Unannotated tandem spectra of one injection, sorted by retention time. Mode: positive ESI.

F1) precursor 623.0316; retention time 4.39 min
strong (>30%): 477.985 540.004 558.015 623.032
medium (5-30%): 289.932 331.944 351.952 393.964 413.972 415.967 455.983 457.980 475.990 541.007

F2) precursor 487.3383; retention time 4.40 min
strong (>30%): 441.332 487.337
medium (5-30%): 95.057 119.059 161.111 173.112 175.128 189.146 233.139 235.155 423.319 442.334 469.324 485.321

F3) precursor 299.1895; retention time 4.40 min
strong (>30%): 145.078 299.189
medium (5-30%): 131.061 146.081 169.081 197.114 284.165
weak (<5%): 119.060 130.052 157.079 171.097 183.097 211.132 253.180

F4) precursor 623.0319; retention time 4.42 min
strong (>30%): 477.985 540.004 623.032
medium (5-30%): 289.932 331.944 351.952 393.965 413.971 415.967 455.983 457.980 475.989 541.007 558.015

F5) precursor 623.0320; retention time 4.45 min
strong (>30%): 477.985 540.004 558.014 623.031
medium (5-30%): 289.933 331.947 351.952 393.964 413.971 415.967 455.983 457.979 475.990 541.008

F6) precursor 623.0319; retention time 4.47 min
strong (>30%): 477.986 540.004 558.014 623.032
medium (5-30%): 289.932 331.944 351.950 393.964 413.971 415.966 455.983 457.978 475.989 541.006

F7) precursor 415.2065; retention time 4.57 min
strong (>30%): 119.060
medium (5-30%): 91.025 107.058 120.063 135.056
weak (<5%): 95.056 117.044 133.041 136.062 159.096 253.180 271.189 413.218 413.281

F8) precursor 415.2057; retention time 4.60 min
strong (>30%): 119.060
medium (5-30%): 91.025 107.058 120.064 135.056 157.079 159.095 253.182 271.192
weak (<5%): 117.042 133.040 147.096 211.130 213.146

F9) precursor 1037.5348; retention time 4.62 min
strong (>30%): 1037.535
weak (<5%): 129.027 147.042 253.182 271.191 293.113 397.309 398.306 415.311 891.474 1035.012

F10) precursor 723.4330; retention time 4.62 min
strong (>30%): 129.030 253.181 723.434
medium (5-30%): 71.016 84.998 147.042 147.093 157.078 159.097 184.055 254.186 271.192 397.300 579.317

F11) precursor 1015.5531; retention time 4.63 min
strong (>30%): 129.029 147.042 239.076 253.182 257.089 271.193 275.101 293.111 397.303 398.306 415.316 416.316 577.375
medium (5-30%): 723.434

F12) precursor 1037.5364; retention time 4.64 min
strong (>30%): 1037.537
weak (<5%): 129.029 147.043 163.093 240.080 253.181 271.189 293.110 294.123 335.212 398.303 416.321 1035.518 1035.577

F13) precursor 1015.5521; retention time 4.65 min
strong (>30%): 111.018 129.029 147.042 239.076 253.180 257.089 271.193 275.100 293.111 397.302 398.306 415.316 416.320 577.371

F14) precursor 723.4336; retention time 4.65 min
strong (>30%): 129.030 253.182
medium (5-30%): 84.997 147.043 147.092 157.080 184.054 254.185 271.192 397.303 433.257 579.312 721.412 723.426

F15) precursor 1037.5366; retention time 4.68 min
strong (>30%): 1037.537
medium (5-30%): 411.198 711.417 712.422
weak (<5%): 273.134 383.207 393.183 409.166 493.261 548.307

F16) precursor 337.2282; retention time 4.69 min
strong (>30%): 107.058 109.074 121.075 135.093 147.094 149.110 161.111 175.128 255.197 273.209 283.192 291.220 301.205
medium (5-30%): 95.056

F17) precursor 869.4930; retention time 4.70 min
strong (>30%): 129.029 147.043 253.181 254.185 271.193 397.305 869.488
medium (5-30%): 84.998 157.079 239.077 283.231 293.113 398.307 415.315

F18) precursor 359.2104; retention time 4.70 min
strong (>30%): 329.056
medium (5-30%): 81.039 109.074 121.003 300.053 301.065 326.065 330.061 331.182 343.074 344.080 349.195 350.198 357.200

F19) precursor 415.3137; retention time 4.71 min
strong (>30%): 119.060 157.080 253.181 271.192
medium (5-30%): 107.057 117.044 133.077 135.056 145.079 147.094 159.093 254.184 272.198 365.190

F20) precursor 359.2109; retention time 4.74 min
strong (>30%): 329.057
medium (5-30%): 255.054 301.062 326.067 330.060 344.080
weak (<5%): 315.076

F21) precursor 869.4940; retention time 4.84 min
strong (>30%): 129.029 147.042 253.181 271.192 397.302
medium (5-30%): 84.998 239.076 254.187 257.088 272.195 283.229 398.306 415.315 433.254

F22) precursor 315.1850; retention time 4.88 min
strong (>30%): 187.092
medium (5-30%): 145.043 147.058 157.043 171.060 188.097 199.094 209.114 213.111 227.126 269.175 315.185
weak (<5%): 117.043 131.061

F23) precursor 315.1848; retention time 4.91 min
strong (>30%): 187.093
medium (5-30%): 131.061 145.042 147.057 157.043 171.060 188.097 199.094 209.115 213.110 227.127 269.179 315.186
weak (<5%): 173.076

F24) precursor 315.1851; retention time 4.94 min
strong (>30%): 187.093
medium (5-30%): 131.061 145.042 147.058 157.044 171.060 188.097 199.094 209.114 213.111 227.126 315.185
weak (<5%): 129.044 173.078

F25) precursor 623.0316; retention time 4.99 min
strong (>30%): 477.986 540.004 558.015 623.032
medium (5-30%): 289.932 331.944 351.952 393.964 413.971 415.966 455.983 457.977 475.991 541.008

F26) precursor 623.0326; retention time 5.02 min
strong (>30%): 477.986 540.005 558.016 623.032
medium (5-30%): 289.931 331.945 351.952 393.964 413.971 415.968 455.983 457.980 475.990 541.006

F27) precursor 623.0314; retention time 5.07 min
strong (>30%): 477.985 540.003 623.032
medium (5-30%): 289.932 331.945 351.951 353.946 393.963 413.969 415.966 455.983 475.990 541.007 558.014

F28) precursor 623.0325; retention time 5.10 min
strong (>30%): 477.986 540.005 623.032
medium (5-30%): 289.933 331.945 351.953 393.964 413.972 415.966 455.983 457.979 475.990 541.006 558.015

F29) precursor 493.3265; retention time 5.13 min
strong (>30%): 493.325
weak (<5%): 109.036 121.076 123.090 125.070 165.068 181.068 229.062 277.159 491.304

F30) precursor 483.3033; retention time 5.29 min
strong (>30%): 481.291 483.304
weak (<5%): 107.058 109.074 135.091 147.096 149.108 175.129 448.279 480.556

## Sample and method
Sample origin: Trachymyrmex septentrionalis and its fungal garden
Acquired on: impact HD
Material: fungus garden
Extract: dichloromethane:methanol 2:1
Latitude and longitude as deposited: 39.78 N, 74.63 W
Study: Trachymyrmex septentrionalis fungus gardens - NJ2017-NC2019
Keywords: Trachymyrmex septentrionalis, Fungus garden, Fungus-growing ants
